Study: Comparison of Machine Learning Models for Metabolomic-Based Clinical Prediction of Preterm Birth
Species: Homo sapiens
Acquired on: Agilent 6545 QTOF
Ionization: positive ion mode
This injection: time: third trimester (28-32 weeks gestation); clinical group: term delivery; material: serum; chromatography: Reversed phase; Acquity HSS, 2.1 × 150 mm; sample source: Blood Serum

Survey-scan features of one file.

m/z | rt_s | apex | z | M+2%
110.008 | 45 | 1.6e4 | 1 | 10
151.035 | 45 | 4.1e3 | 1 | 12
147.113 | 46 | 5.3e3 | - | -
168.077 | 46 | 4.4e3 | - | -
140.068 | 46 | 5.3e3 | 1 | -
175.119 | 48 | 7.6e3 | 1 | -
219.083 | 48 | 7.9e3 | 1 | -
197.101 | 48 | 4.9e3 | 1 | -
191.077 | 48 | 4.1e3 | - | -
158.964 | 49 | 2.0e4 | 1 | -
90.976 | 49 | 1.8e4 | - | -
226.952 | 49 | 1.6e5 | 1 | 1
430.913 | 49 | 2.7e4 | 1 | 1
362.926 | 49 | 2.3e4 | 1 | -
498.900 | 49 | 1.5e4 | 1 | -
566.888 | 49 | 1.4e4 | 1 | -
702.862 | 49 | 1.2e4 | 1 | -
634.875 | 49 | 1.2e4 | 1 | -
294.938 | 49 | 9.5e3 | - | -
770.849 | 49 | 8.2e3 | 1 | -
838.836 | 49 | 6.4e3 | 1 | -
242.925 | 49 | 5.4e3 | - | -
280.092 | 50 | 2.5e5 | 1 | 1
348.079 | 50 | 4.3e4 | 1 | -
296.066 | 50 | 1.2e4 | 1 | 6
416.066 | 50 | 4.5e3 | 1 | -
537.194 | 50 | 5.3e4 | 1 | -
605.181 | 50 | 5.8e3 | - | -
420.884 | 50 | 3.9e3 | - | -
216.923 | 51 | 1.7e4 | - | -
218.920 | 51 | 3.9e3 | - | -
258.110 | 52 | 3.0e4 | 1 | -
104.107 | 54 | 3.3e5 | 1 | -
94.065 | 54 | 4.9e3 | - | -
136.048 | 55 | 2.7e4 | 1 | -
146.118 | 55 | 5.1e3 | - | -
166.084 | 56 | 8.5e4 | 1 | -
203.150 | 56 | 7.2e3 | - | -
219.170 | 56 | 3.9e3 | 1 | -
115.036 | 56 | 9.4e4 | 1 | -
144.102 | 57 | 2.1e5 | 1 | -
203.053 | 57 | 2.6e4 | - | -
214.142 | 57 | 1.9e4 | 1 | -
118.123 | 57 | 4.8e4 | 1 | -
160.133 | 57 | 2.1e4 | 1 | -
276.216 | 57 | 6.1e3 | 1 | -
113.107 | 57 | 4.9e3 | - | -
192.160 | 58 | 5.3e5 | 1 | -
202.181 | 58 | 4.1e5 | 1 | -
174.149 | 58 | 2.3e4 | 1 | -
158.154 | 58 | 1.7e5 | 1 | -
229.155 | 59 | 1.6e4 | 1 | -
162.113 | 59 | 1.6e5 | 1 | -
140.068 | 59 | 2.5e4 | 1 | -
227.125 | 59 | 4.1e3 | 1 | -
118.086 | 60 | 1.0e5 | 1 | -
114.066 | 60 | 7.8e4 | 1 | -
138.055 | 60 | 8.6e3 | 1 | -
258.110 | 60 | 5.0e4 | 1 | -
215.070 | 60 | 9.7e3 | - | -
132.077 | 61 | 2.3e4 | - | -
245.099 | 61 | 4.2e3 | 1 | -
189.074 | 62 | 1.8e5 | 1 | -
233.063 | 62 | 8.7e3 | 1 | -
116.071 | 65 | 2.0e4 | - | -
132.102 | 65 | 1.3e4 | 1 | -
259.025 | 69 | 7.5e3 | 1 | 25
112.028 | 71 | 6.7e4 | 1 | 2
269.054 | 73 | 6.1e3 | 1 | -
177.007 | 74 | 9.8e3 | 1 | -
140.068 | 74 | 5.4e3 | - | -
192.979 | 74 | 4.1e3 | 1 | 7
191.053 | 74 | 4.0e3 | - | -
189.074 | 75 | 2.1e5 | 1 | 1
118.086 | 76 | 3.0e5 | 1 | -
72.081 | 76 | 3.2e4 | 1 | -
160.133 | 76 | 4.0e3 | - | -
192.160 | 76 | 3.5e5 | 1 | -
169.035 | 76 | 7.0e4 | 1 | 1
150.058 | 76 | 5.0e4 | 1 | 3
280.138 | 76 | 3.6e4 | 1 | 2
174.149 | 76 | 1.6e4 | 1 | -
262.128 | 76 | 1.3e4 | 1 | -
133.031 | 76 | 9.6e3 | 1 | -
173.091 | 76 | 5.7e3 | - | -
186.087 | 76 | 5.0e3 | - | -
158.154 | 76 | 5.0e5 | 1 | -
202.181 | 76 | 4.7e5 | 1 | -
121.051 | 76 | 2.2e5 | 1 | -
182.081 | 76 | 1.3e5 | 1 | -
137.045 | 76 | 3.1e4 | - | -
136.075 | 76 | 2.4e4 | 1 | -
102.127 | 76 | 1.9e4 | 1 | -
130.050 | 76 | 1.9e4 | 1 | -
165.054 | 76 | 1.4e4 | 1 | -
130.086 | 76 | 1.2e4 | 1 | -
215.016 | 76 | 1.1e4 | 1 | -
123.044 | 76 | 7.0e3 | 1 | -
220.118 | 76 | 6.4e3 | 1 | -
198.074 | 76 | 5.7e3 | 1 | -
113.107 | 76 | 4.3e3 | - | -
119.048 | 76 | 4.2e3 | 1 | -
229.154 | 77 | 8.4e3 | 1 | -
291.104 | 77 | 7.3e3 | 1 | -
216.159 | 77 | 7.2e3 | 1 | -
208.154 | 77 | 5.1e3 | 1 | -
263.109 | 77 | 4.1e3 | 1 | -
174.113 | 77 | 3.9e3 | 1 | -
188.128 | 78 | 1.5e4 | - | -
129.052 | 78 | 3.1e4 | - | -
294.154 | 78 | 7.4e3 | 1 | -
187.057 | 80 | 9.7e3 | 1 | -
159.063 | 81 | 3.8e3 | - | -
156.138 | 84 | 9.6e3 | - | -
132.102 | 85 | 5.2e5 | 1 | -
86.096 | 85 | 6.3e4 | - | -
171.063 | 85 | 1.3e5 | - | -
87.100 | 86 | 4.4e3 | - | -
172.066 | 86 | 4.4e3 | - | -
158.963 | 88 | 5.0e3 | - | -
157.047 | 89 | 2.2e4 | 1 | -
133.033 | 90 | 8.3e3 | - | -
245.099 | 90 | 7.1e3 | - | -
173.078 | 91 | 1.8e4 | - | -
276.216 | 91 | 5.3e3 | 1 | -
235.048 | 92 | 5.4e3 | - | -
276.143 | 92 | 4.9e3 | 1 | -
294.154 | 93 | 1.4e4 | 1 | -
149.019 | 93 | 2.1e4 | 1 | -
291.069 | 94 | 4.4e3 | 1 | -
176.066 | 94 | 7.2e3 | 1 | -
132.102 | 95 | 9.6e5 | 1 | -
86.097 | 95 | 9.9e4 | 1 | -
108.042 | 97 | 4.7e3 | - | -
261.094 | 97 | 1.6e4 | - | -
203.008 | 98 | 2.4e4 | 1 | -
320.157 | 98 | 6.0e3 | 1 | -
212.089 | 99 | 1.2e4 | - | -
175.048 | 99 | 1.5e4 | 1 | -
245.100 | 100 | 3.5e4 | 1 | -
229.154 | 100 | 5.6e3 | - | -
203.089 | 102 | 4.6e3 | 1 | -
153.065 | 102 | 4.3e3 | 1 | -
116.070 | 103 | 5.8e3 | 1 | -
185.079 | 103 | 7.3e3 | 1 | -
177.007 | 104 | 8.9e3 | - | -
172.096 | 104 | 6.1e3 | - | -
228.084 | 105 | 1.2e4 | 1 | -
168.063 | 105 | 4.2e3 | - | -
215.053 | 106 | 1.5e4 | 1 | -
157.083 | 106 | 3.9e3 | - | -
149.019 | 107 | 1.1e4 | 1 | -
155.068 | 108 | 8.1e3 | 1 | -
154.047 | 108 | 7.5e3 | - | -
173.079 | 111 | 6.2e5 | 1 | -
235.048 | 112 | 6.5e3 | 1 | -
151.096 | 112 | 4.6e3 | 1 | -
143.067 | 114 | 4.0e3 | 1 | -
118.086 | 115 | 8.4e3 | 1 | -
140.068 | 117 | 3.1e4 | 1 | -
189.013 | 119 | 5.0e3 | 1 | -
167.031 | 119 | 2.0e4 | 1 | -
191.029 | 119 | 1.9e4 | 1 | -
169.048 | 119 | 1.3e5 | 1 | -
139.034 | 119 | 4.6e3 | - | -
185.079 | 120 | 5.1e4 | - | -
289.089 | 120 | 1.1e4 | 1 | -
212.089 | 121 | 1.7e4 | 1 | -
100.112 | 124 | 8.8e3 | 1 | -
245.099 | 125 | 2.0e4 | - | -
199.058 | 126 | 4.9e3 | 1 | -
231.084 | 133 | 4.6e3 | 1 | -
189.102 | 133 | 2.2e4 | 1 | -
161.019 | 133 | 1.0e4 | 1 | -
171.063 | 137 | 7.4e3 | 1 | -
213.073 | 139 | 4.1e3 | - | -
143.067 | 140 | 7.3e3 | - | -
186.113 | 143 | 1.2e5 | 1 | 1
245.100 | 145 | 4.8e4 | - | -
130.086 | 146 | 4.5e3 | 1 | -
157.096 | 146 | 4.1e3 | - | -
194.079 | 147 | 3.9e4 | 1 | -
157.084 | 148 | 7.9e3 | 1 | -
202.144 | 148 | 7.9e3 | 1 | -
138.091 | 149 | 3.8e4 | 1 | -
187.094 | 150 | 1.1e4 | 1 | -
166.087 | 153 | 7.5e5 | 1 | -
120.081 | 153 | 4.2e5 | 1 | -
103.054 | 153 | 3.5e4 | 1 | -
323.157 | 153 | 9.2e3 | 1 | -
185.079 | 154 | 4.4e3 | - | -
305.147 | 156 | 1.3e4 | - | -
100.076 | 159 | 1.1e5 | 1 | -
122.058 | 159 | 5.6e4 | 1 | -
203.053 | 159 | 5.8e3 | - | -
213.073 | 161 | 3.9e4 | 1 | -
154.084 | 162 | 1.6e5 | 1 | -
132.102 | 162 | 2.4e4 | - | -
192.063 | 164 | 4.5e3 | 1 | -
183.063 | 167 | 8.2e4 | 1 | -
